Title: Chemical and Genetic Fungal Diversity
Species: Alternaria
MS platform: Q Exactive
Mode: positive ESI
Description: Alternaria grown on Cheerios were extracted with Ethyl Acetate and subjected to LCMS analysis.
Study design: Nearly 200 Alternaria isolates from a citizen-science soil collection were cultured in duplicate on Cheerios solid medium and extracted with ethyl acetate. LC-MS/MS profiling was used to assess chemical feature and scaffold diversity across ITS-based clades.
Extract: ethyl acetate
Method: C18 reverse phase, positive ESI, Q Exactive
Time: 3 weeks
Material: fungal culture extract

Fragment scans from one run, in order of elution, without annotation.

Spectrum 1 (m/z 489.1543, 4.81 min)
**above 50% of base peak** 392.065	448.127
**15-50%** 336.003
**below 15%** 278.982	345.016	350.055	374.055	391.057	393.068	449.131

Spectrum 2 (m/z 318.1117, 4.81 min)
**above 50% of base peak** 272.080
**15-50%** 290.090	295.096
**below 15%** 229.074	236.058	254.069	273.083	277.085	278.048	313.106

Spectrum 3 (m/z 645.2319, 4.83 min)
**above 50% of base peak** 392.065	448.128
**15-50%** 336.003
**below 15%** 278.982	334.994	345.016	350.055	374.055	393.068	449.131

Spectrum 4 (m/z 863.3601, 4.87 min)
**above 50% of base peak** 392.065	448.128
**below 15%** 336.003	393.068	449.132	469.153	576.226	604.221	622.231	666.258

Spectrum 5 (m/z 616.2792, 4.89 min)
**above 50% of base peak** 419.174
**15-50%** 177.088
**below 15%** 163.072	195.098	207.098	225.109	239.124	283.150	378.050	420.178

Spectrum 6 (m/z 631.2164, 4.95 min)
**above 50% of base peak** 378.050	392.066	434.112
**15-50%** 177.088	336.004	448.128
**below 15%** 207.098	345.016	379.053	435.115

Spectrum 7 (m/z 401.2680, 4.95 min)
**above 50% of base peak** 81.070	93.070	95.085	107.085	109.101	119.085	121.101	159.116	383.257	401.273

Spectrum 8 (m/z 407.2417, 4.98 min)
**above 50% of base peak** 123.044	311.200
**15-50%** 109.101	145.101	187.148	189.163	243.137	283.205	329.210	371.220

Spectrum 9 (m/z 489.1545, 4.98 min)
**above 50% of base peak** 392.065	448.127
**15-50%** 336.003
**below 15%** 278.982	345.015	350.055	374.055	391.057	393.068	449.131

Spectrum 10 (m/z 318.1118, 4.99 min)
**above 50% of base peak** 272.080
**15-50%** 290.090	295.096
**below 15%** 229.074	236.058	254.069	273.084	277.085	313.106	318.113

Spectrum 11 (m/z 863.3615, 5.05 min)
**above 50% of base peak** 392.065	448.128
**15-50%** 604.221	622.231	666.258
**below 15%** 336.003	393.068	449.132	469.153	576.226

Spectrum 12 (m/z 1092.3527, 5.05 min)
**above 50% of base peak** 392.065	448.127
**15-50%** 336.003
**below 15%** 278.981	334.994	345.015	350.055	374.055	393.068	449.130

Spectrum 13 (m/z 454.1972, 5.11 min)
**above 50% of base peak** 454.199
**below 15%** 81.070	95.085	97.065	107.085	109.101	111.080	173.096	283.169	437.270

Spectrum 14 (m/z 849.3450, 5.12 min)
**above 50% of base peak** 378.050	434.112
**15-50%** 392.065	438.224
**below 15%** 379.053	435.116	448.129	469.153	590.206	652.241

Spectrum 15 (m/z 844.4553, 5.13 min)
**above 50% of base peak** 429.223	438.224
**15-50%** 289.177	439.227
**below 15%** 392.065	394.198	427.207	428.211	430.227	448.128

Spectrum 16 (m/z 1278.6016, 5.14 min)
**above 50% of base peak** 392.065	448.128	666.258
**15-50%** 469.153	604.221	622.231
**below 15%** 336.003	393.068	449.132	576.226

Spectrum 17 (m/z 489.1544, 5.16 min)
**above 50% of base peak** 392.065	448.128
**15-50%** 336.003
**below 15%** 278.982	345.016	350.055	374.055	391.057	393.068	449.131

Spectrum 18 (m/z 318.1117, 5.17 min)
**above 50% of base peak** 272.080
**15-50%** 290.090	295.096
**below 15%** 229.074	236.057	254.069	273.083	277.085	313.107	318.113

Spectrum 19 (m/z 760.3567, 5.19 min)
**above 50% of base peak** 392.065	448.128
**15-50%** 449.131
**below 15%** 336.003	345.016	348.137	374.055	393.068	434.112	545.243

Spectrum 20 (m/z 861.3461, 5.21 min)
**above 50% of base peak** 392.065	448.128	574.211	664.242
**15-50%** 413.078	575.214
**below 15%** 336.003	602.206	620.215	665.245

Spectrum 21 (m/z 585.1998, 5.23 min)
**above 50% of base peak** 307.013	391.070
**15-50%** 335.008	363.075	432.097	585.197
**below 15%** 297.123	298.126	392.073	409.081

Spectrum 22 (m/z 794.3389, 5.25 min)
**above 50% of base peak** 391.070	392.066	448.128	579.226
**15-50%** 307.013	335.008	432.097	597.237
**below 15%** 336.004	449.130

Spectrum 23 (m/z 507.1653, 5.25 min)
**above 50% of base peak** 392.065	448.128
**15-50%** 336.003
**below 15%** 95.085	113.096	168.101	345.016	374.054	393.068	449.132

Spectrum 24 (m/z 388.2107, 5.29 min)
**above 50% of base peak** 173.132	199.148	342.205	388.213
**15-50%** 144.065	152.070	180.065	247.166	298.179	324.195

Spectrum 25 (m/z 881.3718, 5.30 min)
**above 50% of base peak** 392.065	448.128	622.231
**15-50%** 623.234	684.267
**below 15%** 336.003	393.068	549.207	577.234	593.193

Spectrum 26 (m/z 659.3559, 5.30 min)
**above 50% of base peak** 177.088	207.098
**15-50%** 163.072	283.150
**below 15%** 178.092	208.102	239.124	253.140	269.135	301.161

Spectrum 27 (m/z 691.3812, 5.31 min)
**above 50% of base peak** 177.088	207.098
**15-50%** 163.072	283.151
**below 15%** 239.124	253.140	269.135	301.161	377.213	597.320

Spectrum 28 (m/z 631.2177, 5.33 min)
**above 50% of base peak** 378.050	392.065	434.112
**15-50%** 448.128
**below 15%** 336.003	345.016	360.039	379.053	393.068	435.115

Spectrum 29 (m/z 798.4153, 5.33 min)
**above 50% of base peak** 438.224
**15-50%** 383.182	394.198
**below 15%** 243.135	384.185	385.188	392.066	393.069	439.227	448.128

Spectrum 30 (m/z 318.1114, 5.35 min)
**above 50% of base peak** 272.080
**15-50%** 290.090	295.096
**below 15%** 229.074	236.057	254.069	273.083	277.085	313.107	318.113

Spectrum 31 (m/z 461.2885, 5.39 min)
**above 50% of base peak** 407.257	420.214	425.267	443.277	461.292
**15-50%** 283.169	311.200	337.215	389.246	406.081

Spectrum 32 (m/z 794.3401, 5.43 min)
**above 50% of base peak** 307.013	391.070	597.237
**15-50%** 335.008	392.071	579.226
**below 15%** 363.075	409.081	448.127	598.240

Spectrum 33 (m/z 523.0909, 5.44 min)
**above 50% of base peak** 467.028	523.091
**15-50%** 362.007
**below 15%** 345.004	346.012	363.014	397.024	411.013	466.021	468.031

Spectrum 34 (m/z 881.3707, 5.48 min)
**above 50% of base peak** 392.065	448.128	622.231
**15-50%** 684.267
**below 15%** 336.003	393.068	449.130	549.208	593.192	623.234

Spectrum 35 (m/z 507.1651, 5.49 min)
**above 50% of base peak** 392.065	448.128
**15-50%** 336.003
**below 15%** 345.016	374.054	393.068	410.275	428.286	449.131	488.308

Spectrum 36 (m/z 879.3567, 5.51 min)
**above 50% of base peak** 392.065	448.128
**15-50%** 638.226
**below 15%** 336.003	393.068	449.130	537.209	595.208	639.231	682.252

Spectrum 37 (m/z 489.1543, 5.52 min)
**above 50% of base peak** 392.065	448.127
**15-50%** 336.003
**below 15%** 278.982	334.995	345.015	350.054	374.055	393.068	449.130

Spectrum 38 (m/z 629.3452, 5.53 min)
**above 50% of base peak** 177.088	207.098	283.151
**below 15%** 178.092	208.102	253.140	269.135	284.154	301.161	315.177

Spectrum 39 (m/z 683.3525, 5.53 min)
**above 50% of base peak** 337.159
**15-50%** 369.185	683.353
**below 15%** 338.161

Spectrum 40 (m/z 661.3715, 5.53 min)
**above 50% of base peak** 177.088	207.098	283.151
**15-50%** 301.161
**below 15%** 163.072	208.102	253.140	269.135	284.153	315.177

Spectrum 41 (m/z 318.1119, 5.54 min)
**above 50% of base peak** 272.080
**15-50%** 290.090	295.096
**below 15%** 229.074	236.058	254.069	273.083	277.085	313.107	318.113

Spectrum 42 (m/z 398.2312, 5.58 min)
**above 50% of base peak** 192.101	210.112	370.237	398.236
**15-50%** 105.070	161.132	173.132	188.055	227.179	380.221

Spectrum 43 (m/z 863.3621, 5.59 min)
**above 50% of base peak** 392.065	448.128
**below 15%** 334.995	336.003	345.015	350.054	374.055	393.068	419.089	449.131

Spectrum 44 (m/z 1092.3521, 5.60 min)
**above 50% of base peak** 392.065	448.127
**15-50%** 336.003
**below 15%** 278.981	334.994	345.015	350.054	374.055	393.068	449.130

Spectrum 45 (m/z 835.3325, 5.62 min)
**above 50% of base peak** 392.065	448.128
**15-50%** 419.174
**below 15%** 336.003	345.016	374.055	390.070	393.068	420.169	449.131

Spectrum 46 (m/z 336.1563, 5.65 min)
**above 50% of base peak** 238.971	336.156
**15-50%** 192.026	224.955	265.998	293.993
**below 15%** 210.976	226.951	230.982	279.995

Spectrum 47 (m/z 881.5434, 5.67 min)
**above 50% of base peak** 881.543
**15-50%** 392.065	448.128	622.231
**below 15%** 336.003	393.068	449.131	623.234	640.241	853.546

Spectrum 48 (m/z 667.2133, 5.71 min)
**above 50% of base peak** 392.065	448.128
**15-50%** 336.003
**below 15%** 163.024	393.068	425.127	449.133	469.153	534.193	549.218

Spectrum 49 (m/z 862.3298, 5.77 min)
**above 50% of base peak** 392.065	448.128
**15-50%** 311.044
**below 15%** 119.085	336.003	345.015	374.055	390.070	393.068	449.131

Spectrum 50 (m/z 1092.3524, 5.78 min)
**above 50% of base peak** 392.065	448.128
**15-50%** 336.003
**below 15%** 278.982	334.994	345.016	350.055	374.055	393.068	449.131

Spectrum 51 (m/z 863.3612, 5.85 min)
**above 50% of base peak** 392.065	448.128
**15-50%** 449.131
**below 15%** 311.044	336.003	345.016	374.055	393.068	419.089	549.217

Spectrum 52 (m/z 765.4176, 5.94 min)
**above 50% of base peak** 286.060	311.068	312.076	392.065	448.128	568.315
**15-50%** 212.971	230.982	287.042	507.263

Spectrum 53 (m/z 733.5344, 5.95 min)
**above 50% of base peak** 60.045	318.299
**15-50%** 282.278	300.289
**below 15%** 177.088	207.098	270.278	283.151	301.292	319.303

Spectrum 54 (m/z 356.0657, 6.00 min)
**above 50% of base peak** 253.998	272.008	328.071
**15-50%** 166.086	212.971	226.951	240.966
**below 15%** 235.987	295.024	329.073

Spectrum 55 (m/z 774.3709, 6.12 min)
**above 50% of base peak** 392.065	448.128
**15-50%** 382.094
**below 15%** 336.003	345.015	374.055	383.097	393.068	449.131	559.257

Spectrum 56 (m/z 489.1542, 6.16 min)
**above 50% of base peak** 392.065	448.128
**15-50%** 336.003
**below 15%** 278.982	334.995	345.016	350.055	374.055	393.068	449.131

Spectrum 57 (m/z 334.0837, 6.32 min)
**above 50% of base peak** 205.119	270.042	288.052	293.057
**15-50%** 311.068	334.083
**below 15%** 151.073	158.974	206.123	294.060

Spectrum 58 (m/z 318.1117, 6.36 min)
**above 50% of base peak** 272.080
**15-50%** 290.090	295.096
**below 15%** 60.045	236.057	254.069	273.083	277.085	313.106	318.113

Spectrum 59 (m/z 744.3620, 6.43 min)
**above 50% of base peak** 392.065	448.128
**below 15%** 332.142	336.003	345.016	350.055	374.056	393.068	419.089	449.131

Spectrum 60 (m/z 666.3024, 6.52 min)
**above 50% of base peak** 451.115	595.245
**15-50%** 407.124	412.156	424.127	425.128	469.152	596.248	623.276	666.299

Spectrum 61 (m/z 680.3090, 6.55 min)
**above 50% of base peak** 465.130	609.259
**15-50%** 412.156	438.143	637.291	680.309
**below 15%** 364.071	421.141	466.133	610.263

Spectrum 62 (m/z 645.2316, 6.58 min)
**above 50% of base peak** 392.065	448.128
**15-50%** 336.003
**below 15%** 247.098	334.995	345.017	350.054	374.056	393.069	449.131

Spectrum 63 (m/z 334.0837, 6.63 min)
**above 50% of base peak** 270.042	288.052	293.057
**15-50%** 311.068	334.084
**below 15%** 158.973	176.984	252.030	289.055	294.060

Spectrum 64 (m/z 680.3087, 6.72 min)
**above 50% of base peak** 465.130	609.260
**15-50%** 412.156	438.143	637.292	680.308
**below 15%** 364.071	421.141	440.188	610.263

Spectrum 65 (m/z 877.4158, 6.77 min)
**above 50% of base peak** 392.065	438.144	448.128	465.131	609.260	680.309
**15-50%** 364.071	412.156	483.206	662.298

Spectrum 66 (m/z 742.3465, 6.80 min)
**above 50% of base peak** 392.065	448.128
**15-50%** 545.242
**below 15%** 336.003	345.015	348.137	393.068	444.182	449.131	546.246

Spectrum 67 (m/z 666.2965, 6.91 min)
**above 50% of base peak** 451.115	595.245
**15-50%** 254.065	407.126	412.156	424.128	596.249	623.276	666.295
**below 15%** 452.118

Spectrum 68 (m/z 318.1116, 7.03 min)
**above 50% of base peak** 272.080
**15-50%** 135.080	177.127	290.090	295.096
**below 15%** 254.069	263.163	273.083	277.085	318.113

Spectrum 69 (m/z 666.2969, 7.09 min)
**above 50% of base peak** 451.115	595.245
**15-50%** 184.073	407.125	412.156	424.128	596.248	623.276	666.294
**below 15%** 398.140

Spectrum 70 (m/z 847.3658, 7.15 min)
**above 50% of base peak** 392.065	448.128
**15-50%** 201.163	432.096	449.133	476.123
**below 15%** 336.003	391.056	393.068	606.237

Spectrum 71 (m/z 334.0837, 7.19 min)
**above 50% of base peak** 270.042	288.052	293.058
**15-50%** 311.068	334.084
**below 15%** 158.974	252.030	287.055	289.055	294.060

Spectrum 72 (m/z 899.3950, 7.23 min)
**above 50% of base peak** 465.130	609.259	680.309
**15-50%** 412.156	438.143	610.263	637.291
**below 15%** 421.141	440.188	681.312

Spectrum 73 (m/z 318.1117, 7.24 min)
**above 50% of base peak** 272.080
**15-50%** 290.090	295.096
**below 15%** 60.045	254.069	273.083	277.086	278.174	313.106	318.112

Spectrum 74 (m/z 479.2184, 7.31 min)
**above 50% of base peak** 412.178
**15-50%** 394.167	435.194
**below 15%** 380.230	395.172	413.181	430.188	434.189	436.198	456.204

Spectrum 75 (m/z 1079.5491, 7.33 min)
**above 50% of base peak** 465.130	609.259	680.309
**15-50%** 412.155	438.143	610.263	637.291	681.312
**below 15%** 421.141	440.188

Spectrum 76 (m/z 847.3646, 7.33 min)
**above 50% of base peak** 392.065	448.128
**15-50%** 336.003	476.123
**below 15%** 201.163	345.016	393.068	432.096	449.132	606.237

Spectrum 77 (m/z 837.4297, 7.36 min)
**above 50% of base peak** 412.178
**15-50%** 394.168	435.194	749.380	793.407
**below 15%** 395.171	413.181	430.189	750.383	794.410

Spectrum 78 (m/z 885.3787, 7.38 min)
**above 50% of base peak** 412.156	451.115	465.131	595.245	609.260	666.294
**15-50%** 424.128	596.248	623.276	680.309

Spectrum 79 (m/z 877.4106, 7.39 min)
**above 50% of base peak** 392.065	438.143	448.128	465.131	609.260	680.309
**15-50%** 364.070	483.205	662.299	681.312

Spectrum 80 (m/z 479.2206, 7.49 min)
**above 50% of base peak** 412.178
**15-50%** 394.167	435.194
**below 15%** 353.207	371.218	395.170	413.182	430.189	436.197	456.203

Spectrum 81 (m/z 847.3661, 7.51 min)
**above 50% of base peak** 392.065	448.128
**15-50%** 201.163	336.003	432.096	449.132	476.123	606.237
**below 15%** 393.068	650.262

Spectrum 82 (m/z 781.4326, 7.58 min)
**above 50% of base peak** 563.267	781.433
**15-50%** 545.257	763.422
**below 15%** 463.216	477.195	564.270	595.308	695.359	764.425

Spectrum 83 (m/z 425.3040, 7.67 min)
**above 50% of base peak** 69.070	277.194	425.307
**15-50%** 83.085	95.085	245.132	265.158	319.205	389.283	407.295

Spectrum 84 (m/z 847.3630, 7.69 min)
**above 50% of base peak** 392.065	448.128
**15-50%** 449.132	476.123
**below 15%** 201.163	336.003	393.068	424.128	432.096	606.237

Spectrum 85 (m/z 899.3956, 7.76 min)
**above 50% of base peak** 465.131	609.260	680.309
**15-50%** 412.156	438.143	610.263	637.291	681.312	899.400
**below 15%** 466.133

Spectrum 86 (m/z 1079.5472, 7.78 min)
**above 50% of base peak** 465.130	609.259	680.308
**15-50%** 412.156	438.143	610.262	637.291	681.312
**below 15%** 440.187	466.134

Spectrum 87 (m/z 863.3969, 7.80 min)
**above 50% of base peak** 378.049	392.065	424.127	434.112	448.128	451.115	595.245	666.294
**15-50%** 438.143	648.283

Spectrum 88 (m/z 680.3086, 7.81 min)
**above 50% of base peak** 465.130	609.260
**15-50%** 412.155	438.143	610.263	637.291	680.309
**below 15%** 364.071	421.141	466.133

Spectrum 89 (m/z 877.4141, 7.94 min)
**above 50% of base peak** 392.065	438.143	448.128	465.131	609.260	680.309
**15-50%** 364.071	412.156	483.205	662.299

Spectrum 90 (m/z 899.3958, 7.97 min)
**above 50% of base peak** 465.131	609.260	680.309
**15-50%** 412.156	438.143	610.263	637.291	681.312	899.392
**below 15%** 440.188

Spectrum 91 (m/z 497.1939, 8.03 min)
**above 50% of base peak** 456.167	474.177	497.193
**15-50%** 219.067	240.016	284.042	412.141	446.146	457.171
**below 15%** 430.150

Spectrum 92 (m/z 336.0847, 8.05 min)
**above 50% of base peak** 224.128	229.959
**15-50%** 238.995	295.058	313.069	336.085
**below 15%** 189.005	211.001	233.990	257.006

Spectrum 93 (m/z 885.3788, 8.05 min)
**above 50% of base peak** 451.115	465.130	595.245	666.294
**15-50%** 398.140	412.155	424.128	609.260	623.275	680.309

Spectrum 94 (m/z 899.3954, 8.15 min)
**above 50% of base peak** 465.130	609.259	680.308
**15-50%** 412.155	438.143	610.263	637.291	681.311	899.402
**below 15%** 421.140

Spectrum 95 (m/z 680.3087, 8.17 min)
**above 50% of base peak** 465.131	609.260
**15-50%** 364.071	412.156	438.143	610.263	637.291	680.309
**below 15%** 421.140	440.187

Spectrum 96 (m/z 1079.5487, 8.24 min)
**above 50% of base peak** 465.131	609.260	680.309
**15-50%** 412.156	438.143	610.263	637.292	681.313
**below 15%** 421.141	440.187

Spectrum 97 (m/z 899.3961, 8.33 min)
**above 50% of base peak** 465.130	609.260	680.309
**15-50%** 412.156	438.143	610.263	637.291	681.312
**below 15%** 421.141	440.188

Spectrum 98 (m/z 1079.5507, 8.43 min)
**above 50% of base peak** 465.131	609.259	680.309
**15-50%** 412.156	438.143	610.263	637.292	681.313
**below 15%** 421.141	440.188

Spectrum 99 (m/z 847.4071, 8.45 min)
**above 50% of base peak** 392.065	448.128
**15-50%** 350.055	424.128	434.112	449.130	451.115	593.229
**below 15%** 59.049	336.003

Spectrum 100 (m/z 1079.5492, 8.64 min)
**above 50% of base peak** 465.130	609.259	680.309
**15-50%** 412.155	438.143	610.263	637.292	681.312
**below 15%** 440.188	466.133

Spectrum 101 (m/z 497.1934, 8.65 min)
**above 50% of base peak** 456.168	474.177	497.194
**15-50%** 219.067	240.016	284.042	412.141	446.146	469.162
**below 15%** 457.171

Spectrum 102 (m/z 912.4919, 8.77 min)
**above 50% of base peak** 412.156	484.213	502.223	912.491
**15-50%** 410.140	430.166	501.216	525.240	697.312	841.440

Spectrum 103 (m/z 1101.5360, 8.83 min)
**above 50% of base peak** 703.298
**15-50%** 704.302	860.399
**below 15%** 135.080	236.089	380.218	434.265	465.129	628.219	861.403

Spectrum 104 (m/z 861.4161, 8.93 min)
**above 50% of base peak** 438.143	448.128	465.130
**15-50%** 336.075	364.070	392.065	476.159	499.200	607.245	664.314

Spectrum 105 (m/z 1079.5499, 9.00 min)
**above 50% of base peak** 465.131	609.259	680.309
**15-50%** 412.156	438.142	610.263	637.291	681.316
**below 15%** 421.141	440.188

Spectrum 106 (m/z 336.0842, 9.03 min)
**above 50% of base peak** 229.959
**15-50%** 233.990	238.995	295.058	313.068	336.084
**below 15%** 187.985	211.001	257.006	280.022

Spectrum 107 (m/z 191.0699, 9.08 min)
**above 50% of base peak** 191.070
**below 15%** 174.055

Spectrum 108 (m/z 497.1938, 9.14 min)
**above 50% of base peak** 456.167	474.177	497.193
**15-50%** 240.016	284.042	412.140	421.306	446.146	457.171
**below 15%** 219.067

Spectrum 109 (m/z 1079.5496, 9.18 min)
**above 50% of base peak** 465.131	609.259	680.308
**15-50%** 412.156	438.143	610.263	637.292	681.311
**below 15%** 440.188	483.205

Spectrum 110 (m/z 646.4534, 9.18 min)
**above 50% of base peak** 203.070	277.143	305.138	379.210
**15-50%** 161.059	175.075	221.080	249.075	280.154	351.215

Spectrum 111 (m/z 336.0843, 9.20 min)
**above 50% of base peak** 229.959
**15-50%** 238.995	295.058	313.068	336.084
**below 15%** 187.985	211.001	233.990	257.006	280.022

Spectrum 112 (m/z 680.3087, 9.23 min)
**above 50% of base peak** 465.130	609.260
**15-50%** 412.156	438.143	610.263	637.292	680.309
**below 15%** 364.071	421.141	466.133

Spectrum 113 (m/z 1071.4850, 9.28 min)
**above 50% of base peak** 629.225	673.251
**15-50%** 360.192	628.218	672.245	674.254	830.352
**below 15%** 410.140	477.156	630.229

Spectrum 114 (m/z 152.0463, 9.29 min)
**above 50% of base peak** 111.020
**15-50%** 88.004	97.009	112.017
**below 15%** 89.002	98.007	100.014	115.964	133.974	138.980

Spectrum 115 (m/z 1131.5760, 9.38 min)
**above 50% of base peak** 412.156	484.213	502.223	841.440	912.491	1131.579
**15-50%** 430.166	465.130	525.240	769.383

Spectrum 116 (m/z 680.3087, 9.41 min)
**above 50% of base peak** 465.131	609.260
**15-50%** 412.156	438.143	610.263	637.291	680.309
**below 15%** 364.071	421.141	466.134

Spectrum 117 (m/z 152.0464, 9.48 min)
**above 50% of base peak** 88.004	111.020
**15-50%** 97.009	112.018
**below 15%** 89.002	98.007	100.014	115.964	133.974	138.980

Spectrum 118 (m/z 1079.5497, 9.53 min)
**above 50% of base peak** 465.131	609.260	680.309
**15-50%** 412.156	438.143	610.263	637.292	681.312
**below 15%** 440.187	483.206
